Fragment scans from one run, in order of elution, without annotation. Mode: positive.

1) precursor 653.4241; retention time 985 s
127.1138 [17] 141.1219 [10] 159.0803 [35] 173.0981 [14] 187.1142 [10] 213.1270 [22] 271.2021 [10] 281.1908 [25] 283.2072 [35] 284.2054 [14] 299.1997 [100] 300.2078 [25] 301.2114 [36] 317.2115 [24]

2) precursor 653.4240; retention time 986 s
127.1132 [9] 141.1266 [8] 159.0803 [23] 161.0935 [8] 173.0967 [12] 175.1089 [7] 213.1259 [24] 281.1878 [21] 283.2062 [42] 299.1999 [100] 300.2075 [19] 301.2196 [31] 302.2185 [7] 317.2082 [18]

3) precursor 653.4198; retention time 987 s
127.1102 [12] 159.0817 [24] 161.0959 [9] 173.0925 [8] 177.0919 [8] 185.0938 [10] 281.1901 [24] 283.2015 [35] 284.2084 [13] 299.2005 [100] 300.2071 [27] 301.2149 [28] 302.2203 [9] 317.2095 [17]

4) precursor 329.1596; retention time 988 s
93.0698 [17] 105.0687 [14] 107.0854 [25] 133.1012 [17] 137.0592 [100] 159.1162 [16] 187.0757 [19] 195.0802 [26] 201.0907 [14] 227.1089 [61] 241.1201 [24] 273.1100 [19] 283.1732 [16] 284.1700 [15]

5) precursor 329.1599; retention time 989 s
93.0685 [20] 105.0678 [14] 107.0844 [23] 133.1010 [21] 137.0590 [100] 187.0751 [18] 195.0796 [34] 209.0955 [21] 215.1060 [18] 227.1054 [72] 241.1200 [22] 259.0941 [15] 273.1099 [40] 283.1671 [33]

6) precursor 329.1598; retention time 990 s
93.0681 [16] 107.0851 [14] 109.1019 [14] 137.0592 [100] 159.1162 [17] 175.0733 [13] 195.0805 [28] 201.0891 [15] 207.0641 [13] 209.0989 [15] 227.1075 [47] 241.1227 [26] 273.1090 [24] 283.1693 [26]

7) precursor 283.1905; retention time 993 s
69.0689 [23] 83.0858 [13] 171.0786 [18] 185.0965 [100] 187.1172 [16] 198.1015 [14] 199.1116 [24] 201.1293 [13] 212.1208 [33] 213.1303 [21] 214.1301 [11] 227.1433 [89] 228.1475 [15] 241.1565 [21]

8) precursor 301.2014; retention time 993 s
69.0693 [26] 83.0855 [15] 109.0994 [24] 159.0799 [34] 161.0942 [18] 173.0966 [34] 185.0965 [93] 186.1003 [18] 199.1132 [22] 201.1271 [16] 212.1204 [21] 213.1260 [25] 227.1437 [100] 228.1491 [20]

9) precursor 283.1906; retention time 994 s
69.0692 [16] 83.0834 [19] 161.0970 [15] 171.0799 [17] 173.0976 [15] 185.0962 [100] 186.1001 [17] 199.1122 [29] 201.1277 [15] 212.1190 [20] 213.1254 [32] 214.1311 [17] 227.1422 [45] 241.1573 [18]

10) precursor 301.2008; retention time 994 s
69.0694 [19] 83.0852 [14] 109.1011 [18] 159.0798 [24] 161.0963 [17] 171.0790 [12] 173.0947 [33] 185.0949 [84] 199.1108 [21] 201.1232 [14] 212.1192 [15] 213.1274 [15] 227.1424 [100] 228.1473 [17]

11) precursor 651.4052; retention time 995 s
109.1002 [9] 123.1159 [7] 127.1100 [10] 161.0942 [11] 213.1243 [16] 214.1274 [8] 225.1273 [19] 241.1580 [7] 243.1354 [21] 281.1877 [49] 283.2177 [8] 299.1995 [100] 300.2103 [23] 317.2087 [17]

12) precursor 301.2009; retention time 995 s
69.0692 [22] 109.1006 [18] 159.0799 [22] 161.0959 [19] 171.0820 [12] 173.0959 [31] 185.0958 [87] 186.0997 [10] 199.1130 [21] 201.1268 [11] 212.1195 [12] 213.1270 [19] 227.1423 [100] 228.1472 [18]

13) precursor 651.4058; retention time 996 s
123.1158 [6] 127.1114 [10] 159.0770 [7] 213.1285 [21] 214.1277 [6] 225.1259 [15] 243.1414 [9] 281.1896 [33] 282.1933 [9] 283.2146 [6] 299.2002 [100] 300.2060 [14] 317.2086 [15] 318.2177 [6]

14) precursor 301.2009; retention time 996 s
69.0690 [24] 109.1005 [25] 159.0802 [33] 161.0940 [24] 171.0808 [11] 173.0954 [31] 185.0954 [95] 186.0996 [14] 199.1109 [26] 201.1278 [16] 212.1202 [16] 213.1256 [16] 227.1424 [100] 228.1460 [19]

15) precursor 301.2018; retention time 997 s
69.0690 [25] 109.1009 [29] 159.0802 [28] 161.0974 [20] 171.0793 [13] 173.0951 [32] 175.1119 [12] 185.0956 [92] 186.0981 [17] 199.1113 [21] 201.1270 [13] 213.1259 [18] 227.1423 [100] 228.1460 [14]

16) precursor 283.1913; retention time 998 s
69.0690 [15] 83.0851 [14] 95.0849 [15] 157.0977 [12] 161.0958 [17] 185.0941 [100] 186.0983 [20] 199.1118 [43] 199.1420 [18] 201.1267 [15] 212.1184 [24] 213.1274 [34] 227.1443 [59] 241.1598 [15]

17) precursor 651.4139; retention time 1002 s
123.1176 [7] 127.1110 [8] 159.0813 [15] 161.0961 [7] 213.1254 [20] 225.1224 [9] 243.1331 [7] 281.1892 [35] 282.1957 [6] 283.2036 [12] 299.1980 [100] 300.2021 [19] 301.2121 [10] 317.2154 [30]

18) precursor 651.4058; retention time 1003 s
109.1045 [8] 127.1098 [9] 159.0807 [23] 213.1281 [21] 225.1240 [15] 243.1373 [10] 257.1532 [7] 281.1923 [47] 282.1964 [22] 283.2040 [13] 299.2007 [100] 300.2042 [20] 301.2130 [12] 317.2113 [28]

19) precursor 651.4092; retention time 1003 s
109.1014 [20] 159.0779 [12] 213.1268 [20] 214.1360 [8] 215.1430 [7] 225.1263 [17] 243.1388 [17] 244.1409 [8] 281.1891 [40] 282.1901 [11] 283.2032 [15] 299.2005 [100] 300.2075 [25] 317.2120 [33]

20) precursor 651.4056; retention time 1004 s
127.1110 [10] 159.0784 [11] 173.0963 [8] 213.1301 [13] 225.1270 [16] 243.1378 [17] 257.1549 [10] 281.1899 [48] 282.1910 [8] 283.2013 [13] 299.2003 [100] 300.2002 [29] 301.2189 [12] 317.2125 [27]

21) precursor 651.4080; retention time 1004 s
109.1005 [17] 159.0771 [15] 213.1340 [16] 225.1252 [15] 243.1327 [9] 243.1719 [7] 257.1527 [6] 281.1924 [39] 282.1964 [9] 283.2040 [14] 299.2001 [100] 300.2007 [23] 301.2109 [9] 317.2100 [33]

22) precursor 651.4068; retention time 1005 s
109.1016 [12] 127.1092 [8] 159.0828 [12] 213.1272 [15] 225.1267 [22] 243.1373 [8] 281.1883 [34] 282.1903 [12] 283.2034 [9] 299.2011 [100] 300.2008 [16] 301.2131 [9] 317.2110 [32] 318.2112 [7]

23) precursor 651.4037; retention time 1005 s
109.0999 [10] 127.1096 [18] 141.1273 [6] 159.0772 [13] 213.1290 [12] 225.1280 [16] 243.1400 [15] 271.2063 [6] 281.1876 [47] 283.2043 [12] 299.1986 [100] 300.2031 [17] 301.2146 [8] 317.2099 [34]

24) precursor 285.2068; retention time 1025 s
69.0705 [10] 121.0652 [9] 133.1019 [10] 146.0729 [9] 147.0786 [20] 159.0795 [16] 161.0951 [100] 162.0997 [12] 173.0959 [23] 175.1087 [23] 187.1087 [11] 201.1246 [10] 215.1338 [9] 229.1519 [13]

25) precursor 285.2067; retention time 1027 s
69.0696 [18] 121.0643 [8] 146.0725 [7] 147.0788 [22] 159.0810 [19] 161.0959 [100] 162.0991 [9] 173.0941 [24] 174.1017 [7] 175.1119 [23] 187.1096 [13] 201.1281 [14] 215.1427 [12] 229.1589 [14]

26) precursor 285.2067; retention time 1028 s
69.0696 [16] 121.0639 [12] 133.1018 [9] 146.0728 [6] 147.0795 [18] 159.0821 [21] 161.0954 [100] 162.0987 [11] 173.0969 [21] 175.1112 [27] 187.1131 [16] 201.1263 [11] 215.1420 [14] 229.1597 [20]

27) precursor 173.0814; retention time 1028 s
105.0699 [34] 115.0537 [21] 121.0632 [23] 128.0622 [17] 129.0685 [36] 130.0771 [23] 142.0750 [11] 145.0621 [36] 146.0716 [14] 155.0816 [27] 157.0635 [21] 158.0710 [100] 159.0805 [19] 160.0871 [12]

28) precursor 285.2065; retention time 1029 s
69.0692 [12] 121.0646 [11] 146.0709 [6] 147.0793 [14] 159.0800 [21] 160.0847 [5] 161.0957 [100] 162.0985 [10] 173.0955 [32] 175.1108 [26] 187.1123 [16] 201.1286 [15] 215.1426 [16] 229.1568 [16]

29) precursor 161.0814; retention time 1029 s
77.0393 [14] 91.0545 [42] 103.0531 [26] 105.0718 [74] 117.0655 [17] 121.0655 [69] 128.0613 [24] 131.0480 [52] 132.0552 [24] 133.0991 [22] 141.0660 [16] 144.0577 [26] 145.0657 [28] 146.0715 [100]

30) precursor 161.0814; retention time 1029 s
77.0385 [12] 91.0543 [33] 103.0535 [24] 105.0706 [100] 106.0726 [14] 115.0542 [30] 116.0622 [14] 121.0647 [77] 128.0606 [24] 131.0476 [46] 133.1000 [18] 144.0588 [20] 145.0625 [38] 146.0717 [84]

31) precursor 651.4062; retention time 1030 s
127.1132 [8] 159.0807 [9] 161.0964 [10] 213.1286 [18] 225.1286 [10] 243.1348 [16] 269.1807 [8] 281.1914 [36] 282.1950 [9] 283.2059 [9] 299.1997 [100] 300.2033 [22] 301.2169 [9] 317.2097 [27]

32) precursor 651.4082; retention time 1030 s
109.1014 [10] 127.1093 [6] 159.0819 [7] 173.0997 [8] 213.1252 [14] 225.1291 [19] 243.1427 [14] 269.1815 [6] 281.1883 [52] 282.1997 [12] 283.2057 [14] 299.2016 [100] 300.2045 [23] 317.2084 [24]

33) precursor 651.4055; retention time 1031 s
109.0999 [7] 127.1087 [8] 159.0819 [12] 161.0942 [8] 213.1295 [23] 225.1277 [10] 243.1350 [8] 281.1886 [57] 282.1929 [9] 283.2001 [13] 299.1993 [100] 300.2059 [23] 301.2194 [18] 317.2165 [26]

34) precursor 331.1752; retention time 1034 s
67.0527 [3] 79.0542 [2] 81.0689 [100] 82.0732 [5] 95.0857 [9] 109.1001 [2] 117.0362 [2] 137.1319 [52] 138.1385 [7] 145.0273 [3] 177.0551 [32] 178.0555 [4] 195.0639 [6] 196.0732 [2]

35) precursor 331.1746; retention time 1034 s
67.0559 [3] 69.0682 [1] 79.0535 [2] 81.0697 [100] 82.0714 [6] 95.0860 [10] 109.1001 [2] 137.1316 [52] 138.1364 [6] 145.0280 [6] 177.0549 [29] 178.0576 [4] 195.0642 [9] 196.0655 [1]

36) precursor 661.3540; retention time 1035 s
81.0700 [17] 82.0717 [2] 95.0932 [1] 137.1323 [100] 138.1362 [14] 177.0561 [2] 178.0897 [1] 195.0658 [42] 196.0677 [6] 196.1406 [1] 331.1901 [9] 332.1886 [2] 333.2328 [1] 354.2477 [1]

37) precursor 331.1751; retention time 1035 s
67.0529 [3] 69.0725 [1] 79.0544 [2] 81.0694 [100] 82.0742 [5] 95.0849 [12] 137.1320 [52] 138.1364 [6] 145.0288 [5] 177.0546 [29] 178.0580 [5] 195.0650 [8] 196.0664 [1]

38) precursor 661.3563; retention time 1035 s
81.0687 [12] 95.0962 [1] 137.1326 [100] 138.1370 [11] 139.1436 [1] 177.0548 [3] 195.0640 [38] 196.0698 [5] 331.1929 [6] 332.1911 [1]

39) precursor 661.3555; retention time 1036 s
81.0693 [16] 82.0689 [1] 95.0849 [1] 137.1316 [100] 138.1364 [9] 177.0568 [2] 195.0641 [34] 196.0695 [3] 331.1951 [7] 332.1947 [1]

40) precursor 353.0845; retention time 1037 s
135.0442 [100] 136.0446 [10] 149.0198 [12] 151.0403 [6] 202.0391 [5] 203.0643 [9] 305.1753 [5] 323.0843 [11]

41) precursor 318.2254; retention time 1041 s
69.0690 [47] 109.0998 [85] 111.1168 [19] 161.0950 [100] 173.0979 [33] 175.1143 [17] 185.0945 [37] 199.1108 [26] 201.1269 [24] 213.1285 [18] 227.1424 [35] 241.1556 [16] 270.9471 [15] 283.2014 [20]

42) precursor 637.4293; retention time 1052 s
109.1000 [16] 127.1119 [14] 159.0803 [17] 161.0939 [37] 173.0946 [8] 175.1103 [14] 177.0891 [8] 199.1097 [8] 227.1459 [9] 273.2248 [9] 283.2046 [100] 284.2110 [30] 301.2131 [62] 302.2196 [15]

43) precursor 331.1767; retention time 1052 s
67.0594 [2] 79.0534 [4] 81.0691 [86] 82.0721 [7] 95.0850 [28] 96.0902 [3] 109.1014 [7] 137.1332 [100] 138.1350 [13] 145.0295 [7] 177.0536 [44] 178.0618 [3] 195.0630 [11] 196.0708 [3]

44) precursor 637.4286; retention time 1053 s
109.1029 [8] 127.1094 [11] 159.0777 [16] 161.0956 [27] 173.0964 [8] 175.1095 [10] 199.1133 [9] 203.1464 [10] 227.1414 [11] 273.2185 [10] 283.2060 [100] 284.2106 [22] 301.2154 [70] 302.2238 [17]

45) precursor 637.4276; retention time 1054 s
109.0992 [12] 123.1159 [9] 127.1119 [12] 159.0800 [21] 161.0956 [29] 173.0924 [11] 175.1100 [12] 187.1117 [8] 227.1433 [14] 273.2235 [9] 283.2042 [100] 284.2094 [20] 301.2166 [74] 302.2167 [18]

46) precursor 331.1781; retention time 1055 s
67.0565 [3] 79.0567 [3] 81.0697 [96] 82.0718 [8] 95.0854 [25] 96.0879 [2] 109.0993 [4] 137.1322 [100] 138.1391 [7] 145.0270 [7] 146.0323 [3] 177.0554 [50] 178.0544 [6] 195.0640 [13]

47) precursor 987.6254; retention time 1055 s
213.1282 [7] 215.1394 [6] 281.1813 [8] 283.2056 [35] 299.2000 [100] 300.2005 [13] 301.2184 [20] 317.2149 [67] 318.2259 [10] 335.2239 [8] 615.4025 [5] 635.4496 [5] 651.4062 [6] 651.5100 [6]

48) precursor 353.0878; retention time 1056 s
81.0687 [3] 117.0680 [4] 135.0445 [100] 135.1065 [3] 136.0506 [8] 149.0248 [13] 202.0557 [3] 203.0696 [8] 323.0860 [6]

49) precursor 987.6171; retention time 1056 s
187.1432 [6] 281.1873 [18] 283.2052 [23] 283.2621 [7] 284.2155 [10] 299.1975 [100] 300.1988 [20] 301.2162 [18] 317.2119 [59] 318.2064 [8] 319.2301 [8] 335.2188 [16] 599.4247 [7] 651.4212 [6]

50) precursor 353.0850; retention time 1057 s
121.1479 [3] 135.0438 [100] 136.0493 [9] 143.0478 [4] 149.0203 [11] 150.0290 [3] 173.0546 [3] 203.0617 [4] 323.1001 [11] 324.0806 [3]

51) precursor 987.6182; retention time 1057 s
177.0840 [7] 213.1262 [9] 281.1868 [8] 283.2004 [50] 284.2063 [10] 299.2025 [100] 300.2117 [15] 301.2147 [28] 317.2137 [58] 318.2074 [17] 318.2563 [7] 335.2172 [17] 336.2300 [7] 617.4077 [7]

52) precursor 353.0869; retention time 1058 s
122.1046 [3] 135.0433 [100] 135.1315 [2] 136.0476 [10] 149.0234 [14] 173.0569 [4] 203.0791 [5] 323.0880 [8] 324.0942 [2]

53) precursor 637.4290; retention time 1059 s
109.0991 [7] 123.1178 [7] 127.1113 [18] 159.0813 [12] 161.0956 [24] 173.0977 [8] 175.1138 [9] 203.1421 [7] 227.1420 [6] 273.2228 [8] 283.2043 [100] 284.2071 [25] 301.2169 [52] 302.2210 [11]

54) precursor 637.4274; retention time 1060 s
109.1026 [6] 127.1124 [17] 159.0794 [16] 161.0960 [31] 173.0972 [10] 175.1129 [11] 199.1120 [6] 203.1414 [10] 227.1434 [11] 273.2203 [12] 283.2059 [100] 284.2089 [26] 301.2190 [61] 302.2202 [15]

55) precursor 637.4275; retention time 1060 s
109.1000 [9] 123.1167 [6] 127.1106 [14] 159.0777 [16] 161.0946 [29] 173.0982 [6] 175.1134 [9] 203.1412 [6] 227.1400 [11] 273.2227 [9] 283.2052 [100] 284.2076 [18] 301.2157 [57] 302.2177 [14]

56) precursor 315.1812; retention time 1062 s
67.0534 [9] 81.0694 [10] 107.0888 [4] 109.1012 [100] 110.1022 [9] 159.0809 [5] 161.0938 [3] 173.0947 [4] 185.0975 [6] 189.0923 [4] 207.1075 [11] 231.1042 [5] 245.1167 [7] 259.1375 [3]

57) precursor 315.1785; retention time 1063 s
67.0540 [20] 69.0690 [3] 81.0692 [11] 109.1011 [100] 110.1050 [11] 143.0836 [3] 161.0979 [6] 189.0885 [10] 207.1038 [17] 213.1280 [3] 225.1342 [3] 229.1189 [3] 231.1030 [6] 245.1182 [4]

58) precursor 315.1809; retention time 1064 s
67.0542 [16] 81.0683 [9] 107.0849 [2] 109.1011 [100] 110.1055 [11] 159.0786 [3] 161.0933 [4] 173.0939 [2] 189.0913 [7] 207.1010 [18] 213.1312 [2] 231.0999 [5] 232.1085 [2] 245.1246 [3]

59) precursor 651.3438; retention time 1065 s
177.1150 [7] 181.0745 [5] 281.1878 [10] 281.2646 [5] 283.1930 [11] 299.1977 [11] 317.2063 [7] 337.1756 [100] 338.1816 [25] 551.1941 [6]

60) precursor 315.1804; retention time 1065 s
67.0536 [15] 69.0684 [2] 81.0680 [8] 109.1009 [100] 110.1025 [7] 161.0950 [3] 171.0779 [2] 189.0922 [5] 207.1006 [13] 208.1046 [2] 213.1289 [2] 229.1206 [2] 231.1023 [5] 245.1176 [3]

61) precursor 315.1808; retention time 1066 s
67.0535 [20] 81.0707 [6] 109.1010 [100] 110.1038 [10] 159.0798 [3] 161.0981 [3] 171.0812 [2] 173.0942 [2] 189.0919 [5] 190.0947 [2] 207.1017 [14] 213.1246 [2] 219.1027 [2] 231.1037 [4]

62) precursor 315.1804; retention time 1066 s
67.0531 [17] 69.0702 [2] 81.0691 [9] 107.0850 [2] 109.1010 [100] 110.1055 [11] 159.0798 [2] 173.0949 [2] 187.0713 [2] 189.0906 [6] 207.1004 [18] 231.1023 [4] 232.1104 [2] 245.1168 [4]

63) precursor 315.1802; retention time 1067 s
67.0535 [17] 69.0717 [2] 81.0689 [9] 107.0866 [2] 109.1011 [100] 110.1043 [8] 159.0792 [2] 161.0947 [3] 171.0752 [1] 187.0773 [2] 189.0915 [4] 207.1010 [16] 208.1033 [3] 231.0994 [6]

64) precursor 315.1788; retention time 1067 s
67.0541 [19] 69.0704 [2] 81.0704 [6] 107.0848 [2] 109.1013 [100] 110.1046 [7] 159.0800 [2] 161.0989 [3] 171.0818 [2] 189.0918 [6] 207.1026 [13] 213.1208 [2] 217.0797 [2] 231.1025 [3]

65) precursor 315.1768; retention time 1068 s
67.0543 [16] 69.0679 [2] 81.0687 [8] 107.0842 [2] 109.1010 [100] 110.1046 [9] 159.0777 [3] 161.0941 [4] 189.0892 [6] 207.1014 [13] 213.1212 [4] 231.0938 [4] 231.1297 [3] 245.1200 [2]

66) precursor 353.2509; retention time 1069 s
81.0716 [7] 95.0842 [5] 107.0864 [8] 135.0446 [100] 136.0436 [14] 137.1361 [6] 143.0479 [9] 149.0226 [8] 201.0663 [7] 261.2288 [9] 262.2243 [10] 323.0924 [12]

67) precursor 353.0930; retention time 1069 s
81.0679 [6] 93.0705 [8] 95.0831 [6] 105.0368 [5] 109.1155 [5] 135.0434 [100] 135.1126 [7] 136.0488 [10] 149.0223 [11] 173.0577 [8] 185.1112 [6] 261.2164 [12] 323.0898 [14] 324.0993 [5]

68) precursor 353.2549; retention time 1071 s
67.0520 [6] 79.0526 [5] 81.0681 [8] 93.0697 [6] 109.0993 [8] 123.1307 [5] 133.1021 [6] 135.0446 [100] 136.0464 [16] 149.0231 [17] 161.1329 [5] 173.1735 [5] 261.2251 [7] 323.0871 [12]

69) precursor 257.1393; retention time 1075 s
105.0697 [8] 121.0665 [10] 145.0630 [19] 147.0800 [14] 159.0782 [27] 171.0802 [100] 173.0926 [23] 185.0961 [17] 197.1028 [9] 209.0929 [12] 210.1012 [18] 211.1070 [10] 224.1088 [20] 239.1487 [9]

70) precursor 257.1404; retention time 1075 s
81.0679 [25] 121.0641 [17] 147.0775 [21] 159.0794 [23] 171.0805 [100] 172.0838 [11] 173.0963 [17] 185.0923 [15] 197.0939 [23] 210.1025 [9] 211.1138 [13] 224.1204 [11] 227.1399 [14] 239.1437 [10]

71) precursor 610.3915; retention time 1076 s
147.0801 [7] 159.0809 [4] 227.1416 [30] 228.1440 [10] 229.1574 [23] 239.1435 [25] 240.1481 [6] 241.1537 [4] 257.1525 [100] 258.1581 [20] 275.1566 [8] 283.1965 [6] 284.2388 [5] 301.2137 [5]

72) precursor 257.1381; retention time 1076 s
81.0692 [11] 121.0628 [11] 147.0910 [17] 159.0804 [22] 171.0802 [100] 172.0839 [19] 173.0945 [20] 183.0791 [13] 185.1053 [13] 197.0950 [23] 210.1053 [15] 224.1221 [16] 227.1438 [15] 239.1421 [15]

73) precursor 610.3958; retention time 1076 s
81.0681 [4] 147.0832 [3] 159.0799 [4] 227.1465 [28] 228.1434 [5] 229.1552 [16] 239.1415 [24] 240.1485 [4] 241.1577 [4] 257.1521 [100] 258.1570 [23] 259.1775 [4] 275.1665 [4] 301.2085 [4]

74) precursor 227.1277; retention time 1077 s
145.1031 [6] 147.0802 [19] 159.0795 [8] 171.0807 [100] 172.0869 [10]

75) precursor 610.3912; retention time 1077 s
147.0787 [4] 159.0815 [6] 197.1039 [4] 227.1405 [46] 229.1612 [16] 239.1422 [30] 240.1419 [5] 241.1555 [5] 257.1541 [100] 258.1627 [13] 259.1582 [4] 275.1796 [6] 283.1969 [4] 292.1876 [6]

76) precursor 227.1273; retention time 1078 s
77.0764 [4] 81.0692 [4] 128.0607 [6] 147.0853 [12] 161.0952 [4] 171.0817 [100] 172.0828 [15] 173.0847 [9] 173.1148 [5] 185.0975 [6]

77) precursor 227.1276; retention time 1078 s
95.0576 [5] 143.0832 [8] 147.0754 [15] 159.0768 [7] 171.0797 [100] 172.0813 [20] 173.0945 [6]

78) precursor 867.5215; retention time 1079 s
227.1469 [7] 229.1574 [12] 239.1476 [6] 240.1453 [4] 241.1592 [7] 257.1538 [100] 258.1600 [15] 275.1610 [14] 283.2164 [4] 301.2220 [5] 302.2412 [4] 557.3588 [7] 558.3646 [5] 575.3751 [4]

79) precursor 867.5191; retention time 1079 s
227.1446 [13] 229.1615 [7] 239.1442 [5] 241.1549 [6] 257.1534 [100] 258.1573 [21] 259.1541 [6] 275.1672 [20] 276.1662 [6] 301.2671 [3] 539.3593 [5] 557.3683 [7] 558.3589 [4] 593.3260 [3]

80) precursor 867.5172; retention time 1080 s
227.1422 [6] 229.1583 [7] 239.1422 [4] 241.1634 [4] 257.1534 [100] 258.1552 [17] 275.1608 [24] 276.1600 [3] 301.2157 [8] 557.3584 [6] 557.4961 [3] 558.3863 [3] 575.3853 [3] 593.3935 [5]

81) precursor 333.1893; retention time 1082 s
55.0531 [4] 69.0705 [13] 83.0841 [25] 89.0384 [7] 117.0356 [5] 117.0616 [5] 145.0284 [21] 149.0592 [4] 173.1126 [4] 177.0555 [100] 178.0603 [9] 179.0565 [4] 195.0646 [10] 213.0725 [5]

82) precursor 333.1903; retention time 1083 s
69.0682 [11] 81.0700 [6] 83.0849 [45] 89.0404 [4] 97.0975 [6] 145.0271 [37] 161.0842 [4] 177.0539 [100] 177.1279 [6] 178.0556 [10] 195.0668 [11] 196.0684 [6] 217.1270 [3]

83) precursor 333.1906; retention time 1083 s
67.0555 [3] 69.0692 [27] 80.0560 [3] 83.0843 [30] 97.1005 [4] 145.0310 [14] 147.1106 [3] 149.0551 [4] 163.0443 [5] 177.0541 [100] 178.0546 [11] 179.0641 [3] 195.0657 [5] 257.0751 [3]

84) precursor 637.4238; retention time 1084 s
159.0772 [19] 161.0994 [34] 173.0955 [11] 175.1161 [8] 177.0917 [10] 185.0974 [7] 199.1087 [7] 203.1392 [7] 227.1454 [12] 273.2189 [10] 283.2043 [100] 284.2192 [17] 301.2160 [76] 302.2335 [12]

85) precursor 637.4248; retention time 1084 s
123.1146 [8] 159.0791 [25] 160.1065 [6] 161.0971 [13] 173.0939 [16] 175.1064 [9] 177.0857 [8] 185.0952 [8] 215.1425 [6] 273.2172 [10] 283.2060 [100] 284.2052 [24] 301.2135 [64] 302.2169 [13]

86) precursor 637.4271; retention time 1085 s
109.1007 [10] 127.1137 [9] 159.0808 [23] 161.0937 [10] 173.0898 [9] 175.1060 [8] 177.0896 [8] 227.1382 [11] 271.2071 [8] 273.2232 [8] 283.2027 [100] 284.2073 [28] 301.2172 [65] 302.2191 [16]

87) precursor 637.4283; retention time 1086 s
69.0764 [8] 123.1195 [9] 125.1309 [7] 137.1255 [7] 159.0798 [22] 161.0941 [11] 173.0979 [12] 175.1157 [12] 199.1165 [9] 227.1408 [19] 283.2055 [100] 284.2079 [22] 301.2137 [95] 302.2159 [22]

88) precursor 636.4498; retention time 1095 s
109.1019 [13] 159.0773 [17] 161.0957 [9] 226.1246 [13] 227.1455 [11] 265.1952 [19] 281.1914 [12] 283.2037 [100] 284.2025 [19] 299.1974 [25] 299.2382 [9] 301.2209 [58] 301.2993 [11] 302.2144 [10]

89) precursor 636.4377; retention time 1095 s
109.0978 [13] 159.0803 [21] 161.0972 [10] 175.1077 [9] 199.1416 [11] 265.2058 [12] 281.1875 [16] 283.2022 [100] 284.2090 [30] 299.1942 [32] 300.2024 [9] 301.2141 [39] 302.2129 [28] 317.2070 [12]

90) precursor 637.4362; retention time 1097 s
159.0857 [11] 199.1147 [8] 215.1384 [9] 227.1405 [8] 243.1690 [8] 265.1957 [13] 281.1905 [15] 283.2075 [100] 284.2151 [25] 285.2220 [10] 299.2031 [22] 301.2199 [75] 302.2310 [20] 319.2289 [11]

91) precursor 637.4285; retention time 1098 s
109.1020 [7] 159.0842 [9] 161.0995 [15] 189.0873 [7] 201.1258 [10] 227.1422 [8] 229.1608 [7] 241.1895 [7] 265.1898 [7] 283.2047 [100] 284.2072 [23] 301.2158 [60] 302.2225 [16] 319.2219 [24]

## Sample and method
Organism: Eremophila phyllopoda
Mass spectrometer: micrOTOF-Q II
Sample: setting: eremean; material: leaf extract; phylogenetic clade: h11
Dataset: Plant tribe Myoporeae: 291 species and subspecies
